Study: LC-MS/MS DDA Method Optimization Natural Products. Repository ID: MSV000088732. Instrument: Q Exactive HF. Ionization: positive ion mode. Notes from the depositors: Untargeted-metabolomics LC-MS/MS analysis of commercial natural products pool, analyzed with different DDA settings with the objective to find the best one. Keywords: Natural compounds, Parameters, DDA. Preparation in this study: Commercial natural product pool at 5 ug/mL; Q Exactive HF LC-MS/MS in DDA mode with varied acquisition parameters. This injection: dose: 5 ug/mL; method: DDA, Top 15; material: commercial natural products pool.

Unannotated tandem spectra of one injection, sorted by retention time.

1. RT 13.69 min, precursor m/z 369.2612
369.2603 100
217.0650 37
303.3110 6
303.3460 5
61.9613 5
268.1026 5

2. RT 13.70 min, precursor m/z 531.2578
531.2560 100
90.9770 10
411.3083 10
142.9386 10
158.9643 5
451.2984 4
59.0271 4
226.9523 3
190.9708 3
206.8008 1
133.9456 1
59.0417 1
171.2042 1
63.9054 1

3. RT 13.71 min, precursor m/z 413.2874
413.2857 100
303.3174 6
372.6985 6
63.9905 4

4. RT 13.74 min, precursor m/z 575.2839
575.2806 100
455.3356 15
142.9386 5
63.9187 3
495.3260 3
63.9226 2
303.3457 2
303.3083 2
239.0867 1
63.9333 1
279.1268 1
350.7797 1
167.0880 1
50.0272 1

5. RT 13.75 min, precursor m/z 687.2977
619.3094 100
499.3631 15
303.3216 7
114.9830 4
53.0147 3
76.0946 3

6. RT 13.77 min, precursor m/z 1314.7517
226.9516 100
430.9140 32
158.9642 31
362.9259 27
90.9772 17
498.9008 12
566.8867 8
294.9382 7
217.0491 7
634.8763 3
702.8643 2
430.9792 2
499.3713 2
497.1646 1
1098.8833 1
982.9077 1
303.3439 1

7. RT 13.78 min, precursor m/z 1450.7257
226.9516 100
362.9264 34
430.9132 32
158.9643 27
498.9033 12
566.8918 12
634.8744 7
294.9386 6
303.3264 6
702.8657 4
770.8429 2
351.4070 2
875.8751 2
571.7622 2
149.1217 1
129.0036 1

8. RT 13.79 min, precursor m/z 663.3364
663.3382 100
543.3865 22
142.9392 3
239.0886 2
265.1053 2
195.0612 1
90.9770 1
124.0410 1

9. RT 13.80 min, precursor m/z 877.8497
226.9515 100
265.9621 90
129.9879 71
90.9772 59
158.9645 45
197.9751 25
362.9270 16
224.9904 7
303.3302 7
401.9334 6
610.8758 6
655.5778 6
360.7059 6
426.4174 6
272.7340 6

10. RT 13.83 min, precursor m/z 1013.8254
226.9517 100
265.9628 86
129.9878 53
90.9771 52
158.9638 44
401.9361 27
362.9280 21
197.9754 20
218.8006 15
218.7753 9
925.3399 9
430.9158 9
303.3206 8
738.3402 7
405.1272 7
559.0903 6
119.9216 6

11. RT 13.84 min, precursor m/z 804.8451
226.9516 100
90.9771 85
158.9640 68
362.9272 14
430.9173 12
223.8819 11
359.2292 7
64.9783 7
299.8212 7
634.6455 7
180.0142 6
530.3417 6

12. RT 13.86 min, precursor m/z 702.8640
226.9515 100
90.9771 65
158.9642 58
362.9258 6
294.9391 3

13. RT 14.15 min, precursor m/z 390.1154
283.0306 100
285.0458 51
301.0408 10
269.0169 9
210.1637 6
112.9674 5

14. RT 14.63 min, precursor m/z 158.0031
125.0028 100
106.9924 41
97.0081 30
78.9977 17
72.0816 5
113.0603 5
148.0185 4
63.0028 3
116.0709 3
100.0761 3
74.0607 3
153.0339 2
152.9976 2
120.0238 1
57.0342 1
130.0078 1
70.0657 1
58.0659 1
134.9730 1
60.9874 1
60.0451 1
115.0869 1

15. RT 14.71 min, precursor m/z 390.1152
283.0307 100
285.0460 52
301.0411 11
220.8124 9
267.0000 7
285.0111 6
283.0653 5
91.0582 5
269.0173 5
267.0347 4
120.9790 3
295.9811 3
52.0692 3

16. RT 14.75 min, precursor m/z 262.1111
239.0953 100
91.0579 57
73.0475 47
221.0855 9
57.0264 5

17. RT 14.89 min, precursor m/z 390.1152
283.0305 100
285.0456 59
218.7832 11
301.0405 7
285.0105 6
269.0153 5
267.0003 5
282.9958 5
267.0350 5
91.0578 3
86.0334 3
255.9184 2
63.0477 2

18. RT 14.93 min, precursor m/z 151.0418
69.0579 100
151.0412 99
68.0331 99
82.0529 84
110.0797 59
95.0862 54
123.0797 54
109.0649 39
95.0497 35
73.0476 34
67.0297 33
109.1018 31
69.0363 30
91.0585 30
68.0270 27
57.0708 27

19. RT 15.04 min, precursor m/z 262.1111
239.0949 100
91.0579 62
73.0475 53
221.0844 14
219.9486 8
219.9262 7
223.0656 4
81.9212 4

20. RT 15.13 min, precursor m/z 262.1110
239.0951 100
91.0579 52
73.0474 45
221.0842 13
219.9402 10
116.0532 4

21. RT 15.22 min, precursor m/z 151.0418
69.0581 100
68.0331 98
110.0798 92
100.9361 82
151.0419 77
81.0704 65
95.0861 57
109.0652 54
109.1016 52
123.0800 39
73.0473 38
67.0295 36
109.0767 35
80.0236 27

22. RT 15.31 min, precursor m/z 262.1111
239.0949 100
91.0579 54
73.0474 48
221.0847 9
247.2064 3
76.0073 3
178.2159 3
106.8697 2

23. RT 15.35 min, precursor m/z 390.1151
283.0305 100
285.0460 63
301.0404 11
269.0154 6
285.0103 5
267.0000 5
50.9199 3
119.9637 3

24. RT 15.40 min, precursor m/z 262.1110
239.0951 100
73.0474 55
91.0579 54
221.0848 9
219.9482 7
239.1236 5
128.8242 3
223.0624 3
235.1544 3

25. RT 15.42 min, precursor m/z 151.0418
69.0577 100
151.0417 89
110.0795 87
67.0296 69
68.0330 66
95.0859 61
109.0653 56
82.0532 54
81.0704 47
123.0802 46
69.0453 42
110.0719 41
68.0502 39
93.0544 36
109.0755 34
135.0102 32
109.1017 31
75.0267 26

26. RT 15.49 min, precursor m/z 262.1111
239.0950 100
91.0578 53
73.0474 41
221.0842 11
219.9449 7
219.9225 4
171.9062 3
221.0601 3

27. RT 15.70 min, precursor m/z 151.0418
110.0796 100
69.0578 76
151.0416 72
100.9359 65
69.0452 61
68.0330 61
82.0530 49
123.0797 48
109.0764 48
109.0650 45
95.0859 45
86.0239 38
68.0502 35
73.0474 34
67.0297 32
75.0441 31
81.0706 31

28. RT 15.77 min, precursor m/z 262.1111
239.0951 100
91.0579 55
73.0474 51
221.0849 12
239.0673 3
114.0732 3
112.9193 3

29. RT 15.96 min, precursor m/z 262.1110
239.0949 100
91.0579 46
73.0474 44
221.0843 9
71.0860 3
64.0613 3
142.0507 3
